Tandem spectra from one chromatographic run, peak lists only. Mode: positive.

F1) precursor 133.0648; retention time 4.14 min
79.019 15
86.097 36
103.055 18
113.962 26
123.056 27
123.961 16
133.065 100

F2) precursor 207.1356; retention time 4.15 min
87.052 17
130.060 7
131.001 10
160.122 18
163.010 20
163.152 14
165.114 17
167.070 17
173.138 14
189.019 13
190.079 18
190.995 7
191.071 35
207.138 100

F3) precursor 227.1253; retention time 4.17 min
84.959 17
95.085 7
97.987 10
100.945 10
105.938 8
138.090 3
144.001 10
144.918 10
163.002 8
163.117 8
169.083 10
174.973 10
176.082 4
184.963 10
185.981 8
186.927 6
186.977 10
191.180 10
192.080 13
194.892 8
205.056 10
210.059 10
220.081 11
223.047 15
227.126 100

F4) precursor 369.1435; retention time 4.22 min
91.054 8
95.054 9
123.041 23
143.000 15
145.050 10
166.919 10
189.062 13
193.122 9
209.114 12
231.994 11
242.142 11
250.981 11
259.986 10
297.091 15
297.192 9
303.005 13
307.208 16
309.222 16
311.131 9
324.972 10
335.226 15
337.081 27
337.118 100
338.124 23
340.265 11
355.129 11
367.206 11
369.147 54

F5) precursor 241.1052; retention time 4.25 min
89.061 8
105.974 10
123.078 8
131.981 7
141.956 10
143.107 11
147.049 11
154.027 7
158.994 10
163.056 7
176.981 7
180.995 12
185.029 5
185.987 9
187.108 10
189.018 9
199.001 6
202.018 11
227.875 11
237.048 5
241.107 100

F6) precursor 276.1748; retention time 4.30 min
84.082 19
101.022 8
105.035 10
115.056 18
153.069 9
174.909 7
174.957 9
186.089 7
187.971 8
188.971 9
190.083 7
191.027 12
191.091 9
195.911 13
205.045 8
205.106 19
206.117 10
209.977 8
215.086 35
216.091 34
229.071 9
229.103 16
230.105 16
230.172 10
231.070 8
231.116 26
232.127 8
276.178 100

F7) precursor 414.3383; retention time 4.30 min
107.082 6
133.967 11
144.075 9
181.000 10
187.072 9
224.090 14
251.133 9
252.122 6
258.070 9
279.131 5
288.009 9
293.031 7
295.046 7
320.909 9
336.156 8
341.122 9
341.248 8
355.048 10
357.269 9
368.133 9
369.907 8
373.143 10
377.057 5
378.016 8
379.120 9
403.047 3
414.335 100

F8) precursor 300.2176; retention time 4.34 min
80.949 11
85.027 32
100.074 19
121.063 14
128.068 59
130.085 10
142.085 58
143.957 5
154.973 5
163.148 26
179.103 16
186.935 13
187.053 15
188.089 29
205.916 14
209.069 12
210.962 18
215.062 13
218.091 12
230.056 15
241.178 9
241.222 17
242.061 12
266.178 15
268.103 15
285.121 9
300.218 100

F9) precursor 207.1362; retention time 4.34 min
83.021 7
134.986 10
148.003 9
149.071 11
161.028 10
162.004 11
163.113 7
164.997 5
166.972 5
207.137 100

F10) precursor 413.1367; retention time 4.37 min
131.954 5
142.939 100
144.941 8
160.943 9
161.135 4
183.126 3
198.135 3
202.080 4
210.135 4
213.170 6
214.161 5
227.086 4
243.117 3
250.158 4
253.161 4
254.202 11
255.920 3
271.217 4
272.213 6
319.193 4
332.944 5
337.247 4
352.168 4
377.296 3
399.180 3
411.218 4
413.139 15

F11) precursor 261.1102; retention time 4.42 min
102.948 8
139.073 16
149.021 9
158.923 5
168.984 5
188.983 5
201.995 9
202.960 13
203.108 8
214.213 9
217.168 10
219.029 10
220.002 7
235.089 10
237.946 9
244.219 6
246.995 14
256.843 6
259.182 8
261.108 100

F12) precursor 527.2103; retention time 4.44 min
114.960 6
115.052 7
119.084 8
140.072 7
141.017 10
142.027 6
145.052 10
159.027 7
161.132 100
162.136 14
175.139 8
204.094 7
207.088 6
207.138 14
250.150 6
257.932 6
275.022 7
310.349 10
317.214 7
342.929 6
351.185 75
352.177 7
353.014 7
355.119 8
419.076 9
442.492 6
498.490 7
498.998 7

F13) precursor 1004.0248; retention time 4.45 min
120.078 10
172.897 9
175.024 11
187.106 13
239.084 11
258.865 9
309.148 12
336.855 11
337.886 9
370.917 10
388.822 10
458.256 12
560.310 10
601.371 9
601.591 14
675.049 13
696.890 10
716.579 13
760.109 10
787.110 10
831.431 9
841.891 11
886.529 15
899.353 10
902.053 9
943.992 100
944.989 9
983.249 12

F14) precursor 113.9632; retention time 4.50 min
94.515 8
113.963 100

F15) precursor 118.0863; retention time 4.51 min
85.985 3
118.087 100

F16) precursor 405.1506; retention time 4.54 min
119.007 24
157.100 10
179.027 12
184.134 10
188.908 11
195.085 11
214.989 11
243.122 9
243.175 19
244.981 11
245.154 13
253.076 13
255.212 12
283.005 15
287.205 13
299.975 11
303.185 10
310.769 12
346.840 10
360.975 12
362.907 12
365.106 11
370.186 12
371.117 13
377.082 11
381.130 12
403.226 15
405.152 100

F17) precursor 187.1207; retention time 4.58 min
82.946 8
84.960 11
109.062 6
113.960 15
125.061 18
125.093 10
126.052 13
127.074 14
128.950 11
135.969 8
143.996 14
145.119 10
159.011 11
160.080 10
163.113 44
167.145 16
179.023 12
187.122 100

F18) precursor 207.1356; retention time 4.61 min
83.086 17
85.101 18
111.116 36
117.075 22
124.078 16
125.987 13
149.011 17
165.139 14
166.143 17
198.186 18
203.117 18
207.136 100

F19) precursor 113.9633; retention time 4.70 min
90.947 7
113.962 100

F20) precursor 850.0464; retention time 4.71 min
183.953 6
210.131 6
215.134 6
254.232 5
254.977 6
265.939 6
281.157 6
295.092 8
319.929 10
349.164 7
366.823 5
371.980 11
388.189 6
451.945 7
471.951 5
477.063 6
481.995 6
563.968 8
598.305 6
626.606 6
655.986 8
715.348 5
785.201 5
806.610 9
808.002 100
809.003 6
829.426 5
850.038 23

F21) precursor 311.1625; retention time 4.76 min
117.068 7
121.065 3
145.100 23
173.097 30
174.099 4
177.091 15
178.095 3
191.106 15
205.123 31
206.125 4
233.117 100
234.121 15
251.127 5
269.137 5

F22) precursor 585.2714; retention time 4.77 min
183.095 4
211.090 5
213.103 4
222.090 4
224.104 7
225.099 10
227.118 4
239.119 4
241.129 4
257.132 4
267.112 13
270.098 4
283.116 5
285.122 29
286.125 9
287.139 16
288.136 4
297.129 4
299.139 32
300.142 10
301.155 4
395.164 4
490.217 4
495.215 4
568.243 23
569.245 10
570.248 4
585.274 100

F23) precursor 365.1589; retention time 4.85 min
87.008 6
119.091 4
133.103 8
141.017 23
145.015 4
155.047 4
159.054 5
159.117 4
161.132 100
162.138 12
185.132 6
198.139 6
201.133 7
213.120 4
219.146 4
229.099 4
231.137 5
239.143 7
251.091 4
255.133 5
267.142 6
303.156 4
319.151 4
327.084 4
329.076 5
329.136 8
339.797 5
347.141 4

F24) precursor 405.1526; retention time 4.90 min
127.109 10
161.134 5
177.047 10
179.106 9
181.824 13
210.919 11
227.140 10
245.079 10
256.118 13
261.168 10
283.008 8
288.203 9
301.109 8
307.139 14
313.207 10
326.026 8
326.150 11
329.124 7
335.228 11
354.246 7
359.245 11
388.115 7
389.067 7
397.031 13
402.926 9
403.130 7
405.152 100

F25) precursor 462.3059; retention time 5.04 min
83.050 5
105.070 5
119.087 4
129.021 4
147.114 6
165.090 5
184.902 4
185.134 4
187.151 4
199.145 4
210.970 4
226.255 24
229.198 4
236.961 4
237.112 5
264.909 4
266.251 5
268.265 100
269.224 15
269.266 17
270.067 5
271.239 6
271.973 5
275.099 4
279.200 4
286.274 4
287.234 9
372.145 4

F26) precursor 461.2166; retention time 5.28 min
113.020 14
121.105 20
128.058 14
141.848 16
165.067 14
197.102 30
198.974 14
199.082 19
215.106 92
216.108 16
225.135 18
234.888 13
242.133 18
267.172 66
268.185 42
285.185 100
286.184 16
287.196 14
293.042 16
297.141 16
319.004 15
335.089 13
353.021 17
377.161 15
387.130 18
413.138 17
459.121 18
461.214 27

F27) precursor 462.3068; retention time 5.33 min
107.087 4
109.101 4
133.099 4
141.016 6
165.163 7
170.190 5
184.072 5
189.165 7
199.207 4
212.995 4
226.252 17
252.155 4
268.227 4
268.264 56
268.890 5
269.266 18
271.111 5
286.275 100
287.277 11
317.172 4
321.066 4
322.206 4
325.192 5
334.728 4
390.877 5
420.278 4
429.162 4
462.300 5

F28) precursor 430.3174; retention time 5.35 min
85.101 6
124.117 6
151.101 6
159.033 6
200.944 6
207.182 8
208.939 6
224.991 7
269.220 18
271.169 5
272.213 8
287.192 6
296.227 6
299.119 7
301.063 8
315.107 6
325.240 8
327.885 7
331.116 7
335.318 6
336.144 6
346.228 7
366.335 9
369.059 6
387.240 6
398.022 6
406.096 6
430.319 100

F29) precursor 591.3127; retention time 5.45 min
96.983 10
115.073 9
121.100 15
132.990 9
145.093 10
199.024 21
203.032 9
212.949 10
229.002 9
293.083 11
318.165 13
335.038 9
357.281 18
359.283 13
397.275 16
401.336 8
415.289 27
416.288 10
429.005 8
432.248 12
433.296 13
459.131 15
472.190 10
475.070 9
482.161 8
518.310 11
549.011 9
591.319 100

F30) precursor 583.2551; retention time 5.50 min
121.042 9
202.103 9
225.101 12
225.143 18
242.120 9
251.122 8
269.126 10
281.097 14
297.120 97
298.121 9
299.142 12
301.146 10
323.163 9
331.162 9
334.970 11
366.918 8
377.113 12
389.342 8
393.160 11
395.221 12
413.239 12
483.221 10
502.348 9
509.858 9
510.231 21
523.249 21
531.503 14
583.260 100

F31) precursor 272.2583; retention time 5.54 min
118.087 8
160.987 4
254.250 100
255.250 25
264.140 4
272.261 60

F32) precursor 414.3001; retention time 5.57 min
95.084 8
149.132 9
159.119 9
161.133 24
175.151 12
177.129 9
195.096 8
212.132 8
213.159 8
215.179 8
227.101 8
229.204 9
233.196 9
234.076 11
252.163 10
269.072 10
271.020 10
271.232 8
276.183 8
305.210 10
325.938 8
340.271 12
346.135 8
356.970 8
362.220 8
373.158 8
400.190 8
414.302 100

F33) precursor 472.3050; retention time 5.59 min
82.944 20
109.062 10
121.101 9
123.114 13
124.998 11
161.130 27
165.020 13
169.153 12
184.070 15
207.035 15
229.074 19
238.872 10
256.845 9
257.116 12
269.109 12
275.064 17
287.113 11
297.188 11
300.841 12
301.130 12
315.071 10
337.205 13
355.157 15
411.068 11
429.311 16
454.292 11
470.174 13
472.302 100

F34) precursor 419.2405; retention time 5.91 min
80.948 4
82.946 2
107.084 2
108.043 2
139.037 2
157.098 2
205.986 2
212.993 1
229.140 2
278.901 3
290.989 2
303.976 1
341.270 2
367.198 2
373.023 2
395.029 2
419.244 100

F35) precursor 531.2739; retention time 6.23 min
118.084 7
119.086 100
120.089 10
133.065 18
135.080 4
157.101 3
205.080 3
226.110 10
235.150 3
263.127 11
329.182 5
397.196 4
413.165 6
415.213 4
469.232 4
491.211 3
531.275 11

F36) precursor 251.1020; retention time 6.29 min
85.063 7
117.056 8
118.915 5
144.962 2
161.066 7
161.141 5
162.131 12
172.954 10
189.163 7
191.069 4
195.103 7
207.140 11
209.139 7
227.064 8
247.042 5
251.103 100

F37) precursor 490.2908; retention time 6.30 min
95.008 9
103.077 9
125.000 9
129.124 12
145.964 8
146.984 17
147.116 9
159.030 9
177.080 11
184.071 26
217.142 9
227.021 10
251.103 9
282.105 8
285.242 43
286.243 20
317.164 10
338.956 11
357.201 8
365.217 8
399.899 9
431.221 16
432.219 15
452.768 11
469.224 19
471.312 9
476.125 9
490.293 100

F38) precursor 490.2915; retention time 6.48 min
104.107 71
133.066 11
146.981 12
179.134 12
181.002 10
184.070 35
185.093 9
192.182 10
209.076 15
219.211 8
221.104 14
249.113 10
251.928 10
285.242 10
309.241 9
321.165 9
338.063 9
364.018 8
365.205 11
431.214 52
432.222 12
433.225 18
435.721 10
450.291 11
451.182 11
453.343 9
488.302 18
490.285 100

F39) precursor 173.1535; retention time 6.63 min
85.106 15
86.103 13
89.058 34
89.939 9
103.075 23
111.118 8
115.071 6
126.103 11
131.911 5
133.924 11
145.098 9
145.124 13
153.133 13
161.010 6
173.156 100

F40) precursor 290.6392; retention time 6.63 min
86.092 20
93.068 13
97.066 10
102.928 15
104.107 59
111.082 10
112.990 44
118.922 11
125.000 26
133.066 10
136.931 20
139.030 15
149.012 13
162.949 34
166.060 15
177.051 13
180.959 12
184.075 100
185.075 22
192.955 13
197.066 12
210.973 16
228.981 15
231.028 17
240.097 37
251.013 10
251.798 12
254.997 14

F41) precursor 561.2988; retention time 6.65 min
86.095 18
104.107 66
105.109 11
124.998 6
146.982 26
148.003 4
167.049 4
177.032 4
184.075 8
187.979 4
200.873 4
202.987 5
247.929 4
284.068 4
316.888 6
321.118 5
359.256 9
394.893 6
485.245 6
486.246 6
505.233 100
506.231 12
509.223 4
513.302 5
518.326 4
536.492 4
548.524 4
561.294 33

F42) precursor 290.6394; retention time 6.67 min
81.068 28
104.105 100
105.042 42
110.061 47
121.101 46
124.081 37
131.002 31
146.931 40
154.992 22
184.074 90
188.820 18
196.000 49
210.900 33
211.983 49
220.026 46
225.080 49
236.221 18
240.094 44
243.086 53
244.029 53
247.235 19
254.130 46
258.043 36
267.119 36
269.104 55
275.191 35
289.049 62

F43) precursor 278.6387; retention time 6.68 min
83.088 32
86.097 60
95.086 45
104.109 35
107.050 27
109.104 70
111.115 31
112.990 63
117.066 40
118.924 36
121.099 34
136.932 45
139.118 32
160.962 25
162.950 47
164.952 26
169.155 31
180.958 24
181.122 24
184.072 100
193.962 30
197.091 27
210.962 47
221.118 25
234.116 37
240.073 25
240.103 32
272.244 29

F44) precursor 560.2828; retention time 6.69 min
120.014 15
122.027 22
125.003 14
131.993 18
132.983 14
153.992 13
154.999 18
167.087 14
177.030 14
177.996 33
199.015 13
223.022 27
291.183 17
298.048 13
302.250 16
304.254 24
332.261 21
337.224 13
376.220 12
379.001 12
387.149 13
469.716 12
480.014 13
485.256 43
521.054 13
527.760 14
541.278 13
560.284 100

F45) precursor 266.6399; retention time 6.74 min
86.094 20
104.108 27
112.991 37
118.921 15
124.999 22
131.005 19
134.068 12
136.930 17
138.124 13
141.030 16
153.134 18
154.952 12
161.134 42
165.033 16
167.045 16
180.956 21
184.072 100
185.075 11
190.040 10
192.955 19
193.961 14
210.967 27
219.129 12
237.229 14
240.075 17
244.139 19
245.051 11
249.087 12

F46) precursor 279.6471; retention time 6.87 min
86.096 42
98.979 6
104.105 22
109.103 6
112.992 15
118.923 12
121.103 7
124.999 19
136.932 11
137.004 5
137.159 7
139.032 9
154.945 10
158.039 5
161.816 6
162.945 34
166.061 15
172.950 13
180.960 7
181.025 23
184.073 100
192.957 6
198.965 12
228.964 6
236.981 6
240.100 99
259.129 7
270.141 6

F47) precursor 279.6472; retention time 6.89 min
86.096 29
87.097 4
95.082 4
104.106 20
110.972 4
112.990 4
118.922 7
124.999 35
135.928 4
136.930 19
137.030 5
154.944 9
162.947 11
163.016 4
166.065 12
172.947 5
180.958 8
181.026 19
184.072 78
192.959 5
198.966 13
206.048 4
216.973 4
240.032 4
240.066 4
240.101 100
241.102 5
250.115 6

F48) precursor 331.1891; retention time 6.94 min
81.072 8
95.083 17
121.101 8
123.118 12
136.929 11
155.005 10
159.116 9
167.142 12
184.136 9
189.129 11
202.117 7
203.145 9
208.948 8
210.971 17
243.137 8
259.204 14
271.208 9
276.162 22
276.980 9
288.087 15
291.214 8
299.126 8
301.669 8
310.102 10
316.986 8
325.981 14
329.256 9
331.190 100

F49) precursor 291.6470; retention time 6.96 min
86.094 52
87.103 15
93.073 22
95.084 25
104.104 18
118.921 18
125.000 41
130.024 22
136.864 31
136.933 23
137.023 18
146.995 19
149.012 19
153.021 14
154.943 13
162.950 14
163.951 12
183.111 26
184.073 88
185.004 15
185.077 16
192.960 30
210.965 24
214.071 19
214.960 18
240.097 100
249.178 54
267.089 25

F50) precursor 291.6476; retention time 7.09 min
79.057 8
84.958 8
86.095 38
91.054 21
92.061 8
104.106 85
112.991 48
125.000 34
131.002 41
136.932 28
145.079 9
149.011 11
150.047 8
154.943 17
162.948 33
171.976 8
180.957 19
184.071 100
185.075 18
186.161 8
192.960 11
198.966 11
210.975 14
216.978 19
225.122 10
240.030 11
273.001 12
275.201 9

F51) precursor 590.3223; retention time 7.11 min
102.965 15
104.106 33
136.931 17
140.069 26
141.062 16
181.079 13
187.002 14
194.996 14
250.110 18
315.237 17
322.241 14
335.185 16
340.887 13
345.081 22
362.205 16
379.176 15
381.263 15
385.263 13
413.238 13
435.754 14
461.212 15
477.289 21
521.275 16
530.325 18
531.242 47
533.247 18
553.068 13
590.325 100

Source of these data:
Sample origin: Homo sapiens
Acquired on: maXis 4G
Preparation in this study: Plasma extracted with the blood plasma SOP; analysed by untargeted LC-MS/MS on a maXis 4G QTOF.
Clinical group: liver cirrhosis
Material: blood plasma
Study: Nobel twin study blood plasma
MassIVE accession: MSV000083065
